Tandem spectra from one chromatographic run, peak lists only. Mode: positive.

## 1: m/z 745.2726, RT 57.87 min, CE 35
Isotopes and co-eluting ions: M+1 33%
mz,intensity
277.1487,86
286.2622,61
433.3895,43
434.3201,58
435.4474,74
493.2856,45
511.2993,171
573.3939,51
574.4099,84
579.3776,40
580.3751,128
581.3439,98
583.3842,45
596.3552,70
597.4483,361
598.4075,999
613.3516,50
614.4659,165
615.4482,692
616.3015,310
651.3892,62
668.4656,87
669.4197,194
708.4218,43
709.4150,115
712.3979,120
726.3489,512
727.3885,706

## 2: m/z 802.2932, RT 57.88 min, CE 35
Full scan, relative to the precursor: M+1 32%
mz,intensity
277.1675,59
343.2438,53
379.2763,22
457.2870,94
551.3634,24
552.3466,46
562.3361,20
580.2794,171
627.3787,76
637.3755,49
655.3549,823
656.3690,94
673.2739,156
674.2763,21
709.2886,62
784.3683,999
785.3919,140

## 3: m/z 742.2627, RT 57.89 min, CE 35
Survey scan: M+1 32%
mz,intensity
419.1050,22
426.2579,21
433.2794,210
445.1404,56
461.2968,39
467.1743,45
484.1953,23
497.1859,46
510.2789,73
520.3116,37
527.2479,60
572.2047,283
577.3369,94
595.2948,430
613.3023,999
631.2152,22
649.2875,129
667.2982,328
724.3013,635

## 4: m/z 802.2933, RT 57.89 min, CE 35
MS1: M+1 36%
mz,intensity
277.2864,65
343.2429,58
440.1021,23
457.4405,83
472.2437,22
551.4236,32
552.3278,38
579.6570,42
580.3495,167
627.4273,74
637.3057,67
638.4211,21
653.6321,24
655.2599,860
672.5297,68
673.4067,108
709.3401,69
727.2991,23
740.5220,29
783.5581,192
784.4363,999

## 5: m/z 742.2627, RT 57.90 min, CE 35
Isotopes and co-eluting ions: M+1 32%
mz,intensity
426.3602,25
433.3333,194
434.3272,29
443.2706,23
445.2945,52
461.1672,38
467.2437,32
497.2950,27
510.2964,71
520.3275,33
527.2342,47
572.2706,260
573.3002,42
577.3718,61
595.3532,345
596.3587,63
613.3373,999
614.3705,159
649.3039,110
650.4029,21
667.3563,305
668.4088,74
724.3430,507
725.3721,80

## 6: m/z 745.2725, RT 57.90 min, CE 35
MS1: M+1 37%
mz,intensity
277.2298,44
286.1323,86
415.2015,39
433.2877,43
434.3438,51
435.2480,57
493.2382,72
511.3611,146
554.3906,55
573.3837,42
574.3005,90
579.5857,61
580.4420,141
581.4085,81
596.5211,83
597.5167,304
598.4050,999
613.3220,37
614.5201,159
615.3718,581
616.3107,345
651.2852,56
668.6492,78
669.4136,153
709.4166,125
712.4370,96
726.3143,467
727.3603,799

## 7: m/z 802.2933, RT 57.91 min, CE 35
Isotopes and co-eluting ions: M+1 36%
mz,intensity
277.1872,52
343.2541,45
457.2929,79
551.4185,21
552.3764,28
562.4131,20
580.3189,155
581.2740,27
627.4321,55
637.3727,50
638.3698,27
655.3740,710
656.4443,155
673.2759,130
674.2558,28
709.3596,58
740.5027,24
766.3967,21
784.3747,999
785.4193,231

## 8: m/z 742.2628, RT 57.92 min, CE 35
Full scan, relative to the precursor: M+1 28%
mz,intensity
403.2168,21
426.3447,40
433.2658,224
445.3112,56
461.2938,48
467.3173,44
497.3136,43
510.3366,74
520.1360,36
527.2745,50
538.2433,22
568.3412,24
572.2348,322
577.4206,95
595.2820,394
613.2631,999
649.3484,138
667.3117,353
706.3904,20
724.3007,668
725.4471,21

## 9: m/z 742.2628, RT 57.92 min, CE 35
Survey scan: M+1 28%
mz,intensity
426.3454,28
433.3170,198
434.3799,40
443.2681,25
445.3311,48
461.2932,44
467.2618,37
497.2345,22
510.3273,83
520.3042,37
527.2772,46
559.3307,20
572.2634,272
573.3234,53
577.4171,52
595.2996,326
596.3222,87
613.3530,999
614.3484,222
649.3072,103
667.3974,335
668.3134,90
688.2319,20
724.3402,519
725.3570,118

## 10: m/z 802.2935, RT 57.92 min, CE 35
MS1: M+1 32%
mz,intensity
277.2781,60
343.2847,34
457.4172,61
551.3529,24
552.3357,36
562.3666,20
579.7803,48
580.3913,127
627.3596,63
637.3208,60
653.5931,22
654.5936,82
655.3425,599
672.3727,39
673.3803,88
709.4205,61
740.4613,22
766.2272,25
783.4338,156
784.4007,999

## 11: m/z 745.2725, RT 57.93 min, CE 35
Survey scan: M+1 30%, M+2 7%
mz,intensity
277.1977,52
286.1471,60
322.1573,36
415.2181,41
435.3099,77
493.2653,85
511.3315,146
528.3765,38
573.3546,44
574.2512,76
579.1825,65
580.3672,154
581.3384,105
595.5969,39
596.7747,93
597.5679,266
598.3942,999
614.4188,136
615.3725,468
616.3788,321
668.6094,60
669.4384,142
683.3911,45
708.6078,40
709.3923,142
712.3408,69
726.3598,414
727.3078,764

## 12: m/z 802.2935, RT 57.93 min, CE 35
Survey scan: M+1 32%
mz,intensity
277.1548,53
343.2617,38
457.2689,83
551.3190,21
552.3185,25
580.2929,153
581.3886,25
627.4281,48
637.2932,56
655.3497,631
656.3500,123
673.3360,110
674.3863,23
709.3326,59
784.3870,999
785.3976,177

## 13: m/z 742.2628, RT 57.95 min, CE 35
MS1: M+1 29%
mz,intensity
403.1699,22
426.3018,25
433.3028,226
443.2996,23
445.1842,66
461.3262,41
467.2283,38
497.2883,36
510.2601,65
520.2409,36
527.2303,57
559.2307,24
572.2969,312
577.4125,88
595.2803,395
613.3875,999
631.2521,21
649.2430,116
667.3403,355
706.3988,22
724.3452,664

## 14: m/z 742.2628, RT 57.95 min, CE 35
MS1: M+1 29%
mz,intensity
426.3654,26
433.3383,197
434.3570,34
443.2275,23
445.2991,45
461.2206,46
467.3284,27
497.2839,25
510.2998,61
520.2313,34
527.1896,48
572.2911,274
573.2879,35
577.3291,73
595.3378,301
596.4191,65
613.3400,999
614.4059,205
631.2017,20
649.2375,99
650.4190,21
667.3408,300
668.4679,74
706.2781,23
724.3393,569
725.3365,98

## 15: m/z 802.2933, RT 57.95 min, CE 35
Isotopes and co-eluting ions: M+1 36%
mz,intensity
277.2798,47
343.2715,48
379.2368,23
457.2698,70
551.2248,31
552.4019,43
562.3279,21
579.6740,38
580.3500,159
627.3856,70
637.3909,58
638.3485,20
655.2914,778
672.5560,45
673.3419,94
709.4086,80
740.5070,21
766.3766,28
783.5923,200
784.3515,999

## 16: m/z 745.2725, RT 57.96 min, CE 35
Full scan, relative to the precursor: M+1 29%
mz,intensity
277.2682,59
286.1372,70
435.3597,42
493.2808,60
510.5273,33
511.2973,146
573.3404,45
574.3132,96
579.3895,40
580.3755,91
581.4037,97
595.4952,33
596.3694,51
597.4381,271
598.3655,999
613.4620,54
614.3433,117
615.3510,560
616.3251,294
651.2947,51
668.5778,41
669.3594,139
670.3318,34
683.3882,38
709.3817,137
712.4293,87
726.3500,545
727.3443,731

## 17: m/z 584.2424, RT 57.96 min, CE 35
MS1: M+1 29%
mz,intensity
275.1470,34
285.1898,22
396.2748,21
404.2711,110
414.2841,134
437.2239,247
455.3070,49
509.3170,106
548.2919,22
566.3064,999

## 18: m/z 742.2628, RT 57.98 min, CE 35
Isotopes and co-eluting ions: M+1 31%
mz,intensity
398.2023,22
403.2209,29
419.2470,21
426.2896,34
433.2979,204
443.3081,26
445.2114,57
461.2801,51
467.2280,36
492.3462,24
497.3110,42
510.2266,79
520.2711,35
527.2648,74
572.2752,293
577.4090,93
595.2858,416
612.4154,52
613.3386,999
631.2824,23
649.3581,121
667.3409,355
688.3659,22
723.7770,77
724.3875,789

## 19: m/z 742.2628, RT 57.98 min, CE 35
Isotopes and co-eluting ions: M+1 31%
mz,intensity
426.3267,27
433.2889,191
434.3726,48
443.2706,26
445.2063,48
461.2459,46
467.2590,38
497.3027,32
510.2369,94
511.3661,22
520.2169,35
527.1664,57
559.2004,27
572.2526,265
573.2650,50
577.3073,84
578.3136,26
595.3179,300
596.3585,110
613.3027,999
614.3746,245
649.2435,99
650.2774,40
667.3539,321
668.4017,92
688.2317,24
724.3397,688
725.3199,154

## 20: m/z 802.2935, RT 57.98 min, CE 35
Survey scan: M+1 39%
mz,intensity
277.1873,42
343.2141,37
457.3348,49
552.4213,32
580.2087,192
627.3754,50
637.4872,45
654.8937,218
655.5330,502
672.4431,47
673.4379,120
709.4163,89
740.3651,22
766.4420,21
783.6221,181
784.4172,999

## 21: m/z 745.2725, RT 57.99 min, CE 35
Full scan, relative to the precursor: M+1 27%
mz,intensity
277.2507,48
286.1299,45
415.2379,52
434.3217,43
435.3150,75
493.3338,54
511.3459,132
529.2877,37
554.3526,39
573.2891,49
574.3370,82
579.3089,45
580.3580,113
581.4255,91
596.3877,75
597.5291,276
598.4694,999
613.3669,45
614.5341,147
615.3937,533
616.3693,288
651.3361,38
668.5065,59
669.3813,143
709.4474,142
712.4164,70
726.2838,531
727.3833,793

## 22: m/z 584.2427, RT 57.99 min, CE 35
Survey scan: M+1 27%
mz,intensity
275.2399,35
322.0836,22
357.2683,22
396.3198,27
404.2544,134
414.2334,142
437.2847,166
455.3432,43
509.3100,100
566.3212,999

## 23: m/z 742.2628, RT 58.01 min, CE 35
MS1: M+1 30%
mz,intensity
405.2521,22
426.2742,33
433.2699,213
443.1594,38
445.2776,41
461.2990,37
467.2329,35
484.3831,20
497.0978,36
510.3354,74
520.2294,37
527.2822,43
559.2908,20
572.3167,223
577.3473,79
595.2965,363
613.3100,916
649.2548,138
667.3400,355
724.2899,999

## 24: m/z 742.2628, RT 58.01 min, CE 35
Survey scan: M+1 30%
mz,intensity
426.3597,27
433.3018,197
434.4454,26
443.2755,23
445.2352,47
461.2590,40
467.3257,24
484.2944,20
497.2861,26
510.3129,75
520.2888,36
527.2474,50
572.2875,249
573.2828,32
577.3190,69
595.3344,305
596.3704,67
613.3443,999
614.4097,164
649.2904,117
667.3791,325
668.4594,61
706.3571,24
724.3381,847
725.3264,86

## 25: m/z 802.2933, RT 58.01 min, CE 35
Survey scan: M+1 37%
mz,intensity
277.2571,33
343.1658,27
379.1848,25
457.2983,42
552.3006,20
580.4530,131
627.4824,36
637.4258,35
655.2766,572
672.2910,31
673.3007,98
709.3758,68
740.5228,27
766.2915,21
784.2866,999

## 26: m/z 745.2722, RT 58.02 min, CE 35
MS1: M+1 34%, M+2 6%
mz,intensity
277.2313,53
286.1700,72
415.1579,43
434.3911,34
435.2873,56
493.3998,56
511.3516,152
554.2764,45
573.2339,39
574.2559,94
579.5348,43
580.4520,118
581.3740,81
596.5241,87
597.5740,341
598.4507,999
613.3198,33
614.4051,144
615.3979,505
616.3217,278
668.6365,54
669.3636,151
670.3432,36
683.5220,35
709.2878,128
712.3713,63
726.3434,581
727.3298,727

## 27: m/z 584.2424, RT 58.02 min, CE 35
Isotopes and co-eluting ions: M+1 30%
mz,intensity
275.2027,30
357.1100,22
396.2273,27
404.2324,125
414.2767,141
437.2404,131
455.3381,35
508.8154,28
509.4432,69
566.3238,999

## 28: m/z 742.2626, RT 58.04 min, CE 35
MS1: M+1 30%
mz,intensity
426.3630,25
433.2835,169
443.1154,24
445.2173,43
461.3430,31
467.2181,34
492.2995,24
497.3218,25
510.2346,71
520.3870,23
527.2295,41
572.2537,234
577.3511,57
595.2983,314
613.3334,810
649.3800,103
667.3580,294
706.2670,23
724.2969,999

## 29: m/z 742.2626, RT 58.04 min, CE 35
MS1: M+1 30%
mz,intensity
403.1783,22
426.3206,20
433.3124,177
434.3755,40
443.1845,22
445.1124,62
461.2645,43
467.3508,30
484.3251,20
497.2101,24
510.3000,65
520.3162,23
527.1966,49
559.2664,20
572.2849,245
573.3054,52
577.3711,71
578.4202,26
595.3336,328
596.4476,98
613.3714,917
614.3629,220
649.3149,95
650.4034,24
667.4157,313
668.4214,94
724.3630,999
725.4422,180

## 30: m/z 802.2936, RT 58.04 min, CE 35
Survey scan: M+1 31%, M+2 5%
mz,intensity
277.1760,34
343.2715,29
379.1826,24
457.3323,35
552.3953,29
579.7810,32
580.3922,106
627.4908,28
637.3527,32
654.5591,77
655.3476,513
672.7040,46
673.4634,82
709.3734,73
740.5136,43
766.4771,24
783.6118,194
784.4213,999

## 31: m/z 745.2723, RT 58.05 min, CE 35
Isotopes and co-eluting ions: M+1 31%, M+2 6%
mz,intensity
277.2789,65
286.1783,53
434.3831,48
435.3968,89
493.3402,67
511.2030,159
529.4236,38
554.4867,45
573.2960,51
574.2851,117
579.3266,59
580.4059,115
581.4082,91
596.4124,63
597.5183,348
598.3864,999
613.5073,65
614.3467,111
615.3741,628
616.4108,283
651.4726,64
668.6592,103
669.4024,165
708.5139,35
709.4532,141
712.4034,56
726.3349,947
727.3222,737

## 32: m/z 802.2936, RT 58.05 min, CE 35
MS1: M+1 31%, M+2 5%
mz,intensity
277.2460,32
379.2795,38
457.2429,31
508.3184,26
552.2948,21
580.3177,111
581.2957,23
627.4100,21
637.4039,32
655.3330,508
656.4654,78
673.2635,120
709.3834,58
740.4465,54
784.3635,999
785.3903,203

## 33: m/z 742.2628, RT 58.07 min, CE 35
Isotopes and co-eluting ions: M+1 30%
mz,intensity
433.2400,149
445.2665,38
461.2764,31
467.2608,25
484.3112,20
497.2860,28
510.3466,52
520.2606,21
527.2479,34
572.3141,197
577.3724,51
595.2785,293
613.3072,664
649.4545,76
666.7863,25
667.4829,203
706.2910,21
724.2722,999

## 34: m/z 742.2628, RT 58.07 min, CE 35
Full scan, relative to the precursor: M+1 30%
mz,intensity
433.3051,155
434.2929,21
445.2596,44
461.2429,35
467.2674,30
497.3137,28
510.2758,65
520.3143,27
527.2684,33
572.2798,218
573.3327,20
577.4105,46
595.3389,279
596.3646,42
613.3481,777
614.3415,115
649.3045,89
667.3582,255
668.4410,41
724.3222,999
725.3397,66

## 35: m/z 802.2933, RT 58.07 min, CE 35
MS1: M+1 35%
mz,intensity
277.2849,27
379.0745,44
457.3457,36
508.2659,26
552.3205,23
579.3713,22
580.3604,142
627.3838,21
637.4842,34
638.4187,23
654.5173,85
655.3737,554
672.4161,44
673.4118,142
708.8071,32
709.4804,91
740.4658,75
766.5008,38
783.8588,409
784.4664,999

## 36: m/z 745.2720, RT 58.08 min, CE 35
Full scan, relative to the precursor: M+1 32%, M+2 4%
mz,intensity
277.3071,41
286.1281,36
433.2813,41
434.4545,46
435.3691,61
493.3344,69
511.3030,83
529.3420,35
554.4881,40
573.2975,54
574.3627,80
579.3895,33
580.4100,103
581.4721,77
596.5327,81
597.5211,301
598.3713,874
613.3950,41
614.5641,130
615.4002,477
616.3644,281
651.3337,40
668.5538,49
669.3857,186
709.4587,98
712.2337,42
726.3014,999
727.3559,840

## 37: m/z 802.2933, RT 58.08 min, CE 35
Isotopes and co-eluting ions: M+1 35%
mz,intensity
277.2432,21
379.2058,25
508.3163,22
580.2830,88
655.3813,413
656.4324,37
673.2796,120
709.3755,68
740.4651,50
784.4155,999
785.3741,99

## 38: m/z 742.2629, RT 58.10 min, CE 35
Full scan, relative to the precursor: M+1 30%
mz,intensity
433.2599,95
445.2018,25
461.2483,23
510.1918,38
527.1901,21
572.2299,125
577.3484,36
594.6778,30
595.3665,208
613.2711,444
649.3810,69
667.3788,170
724.2743,999

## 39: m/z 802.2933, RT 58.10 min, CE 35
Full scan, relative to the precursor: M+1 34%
mz,intensity
277.3165,23
379.3245,28
552.4564,20
580.3555,83
637.5038,23
654.7209,54
655.4841,365
672.6885,34
673.3623,76
709.2842,73
740.4875,43
766.2744,24
784.3604,999

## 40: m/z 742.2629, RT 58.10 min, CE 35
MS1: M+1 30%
mz,intensity
433.3026,116
445.1373,33
461.2396,26
467.3362,20
510.3271,45
520.2903,23
527.2227,33
572.2524,169
577.3906,41
595.3312,260
596.3535,30
613.3495,646
614.3922,74
649.2650,71
667.3817,211
668.3530,27
724.2988,999
725.3993,41

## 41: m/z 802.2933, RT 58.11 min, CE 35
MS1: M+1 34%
mz,intensity
379.1522,32
508.3234,26
580.3963,70
637.5430,20
655.3759,393
656.4021,48
673.2493,115
709.3698,64
740.4687,54
766.3983,21
784.3553,999
785.3649,132

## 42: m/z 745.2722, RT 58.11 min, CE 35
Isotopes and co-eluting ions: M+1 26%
mz,intensity
277.3074,45
286.1442,28
322.1758,62
433.2764,43
434.3610,29
435.2881,50
451.2510,45
493.3986,56
511.3564,82
529.4243,27
554.3876,27
573.2637,27
574.3352,78
579.5158,31
580.3925,96
581.3935,86
596.6014,65
597.4879,255
598.4500,814
613.4061,35
614.4421,108
615.3473,340
616.3862,209
651.3687,38
669.3553,98
709.4376,85
726.2980,925
727.4042,999

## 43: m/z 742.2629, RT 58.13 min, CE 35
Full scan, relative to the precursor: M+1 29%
mz,intensity
433.2698,117
445.2435,30
467.2650,22
497.1785,20
510.3793,23
520.2399,22
527.3073,21
572.3250,120
577.3417,45
595.2480,258
612.6955,36
613.4252,388
649.3084,61
667.4980,136
723.7482,138
724.3796,999

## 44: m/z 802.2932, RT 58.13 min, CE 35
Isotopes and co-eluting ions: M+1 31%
mz,intensity
379.1539,31
552.4312,21
580.3267,88
655.3067,389
673.3533,87
709.3302,80
740.4790,53
766.4611,24
783.6385,138
784.4038,999

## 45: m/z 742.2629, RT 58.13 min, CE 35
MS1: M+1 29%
mz,intensity
433.2756,82
445.1255,25
510.2178,28
572.2713,110
573.3289,24
577.3307,29
595.3195,215
596.3723,51
613.3386,437
614.3260,101
649.3010,53
667.4039,139
668.4092,43
724.3354,999
725.3488,113

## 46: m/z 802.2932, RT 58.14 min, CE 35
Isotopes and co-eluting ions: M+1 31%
mz,intensity
277.2233,20
379.1387,33
508.2721,24
580.3260,83
655.3575,360
656.3928,47
673.2873,99
709.3082,71
740.5218,48
784.3716,999
785.4669,148

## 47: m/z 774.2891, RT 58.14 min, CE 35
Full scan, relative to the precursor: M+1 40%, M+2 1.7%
mz,intensity
595.4049,47
609.3375,25
613.3646,27
627.3557,181
644.6415,27
645.3348,68
699.4182,38
724.4008,93
738.4000,43
742.4545,83
756.3115,999

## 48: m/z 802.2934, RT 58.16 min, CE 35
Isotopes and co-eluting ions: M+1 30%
mz,intensity
277.2168,27
379.2667,35
580.2890,92
655.3616,423
673.2790,102
709.4831,64
740.3813,68
783.7408,142
784.3827,999

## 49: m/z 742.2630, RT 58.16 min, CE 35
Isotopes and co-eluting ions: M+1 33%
mz,intensity
433.3041,69
527.2440,20
572.3485,62
577.4778,27
595.2415,225
612.7598,44
613.3903,271
649.3401,47
667.3975,97
724.3057,999

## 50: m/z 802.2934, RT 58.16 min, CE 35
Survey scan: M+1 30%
mz,intensity
277.1209,22
379.1804,34
508.3042,25
580.2773,76
655.3403,377
656.4771,80
673.3137,125
709.3421,63
740.4594,60
784.4008,999
785.3934,226

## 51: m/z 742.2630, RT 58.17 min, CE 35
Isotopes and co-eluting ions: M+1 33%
mz,intensity
433.3036,87
445.1482,23
510.2113,31
572.2974,95
577.2996,32
595.3253,215
596.3313,50
613.3530,395
614.4271,93
649.2980,46
667.3233,136
668.4812,32
724.3125,999
725.3232,114

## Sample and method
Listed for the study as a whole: Petroselinum crispum, blank sample
Acquired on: LTQ-FT (Thermo Fisher Scientific)
Run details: tissue: root; organism: Petroselinum crispum; treatment: cultivation shelf grown, 34S labeled; cultivar: Paramount
Data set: LC-MS analysis of parsley
Accession: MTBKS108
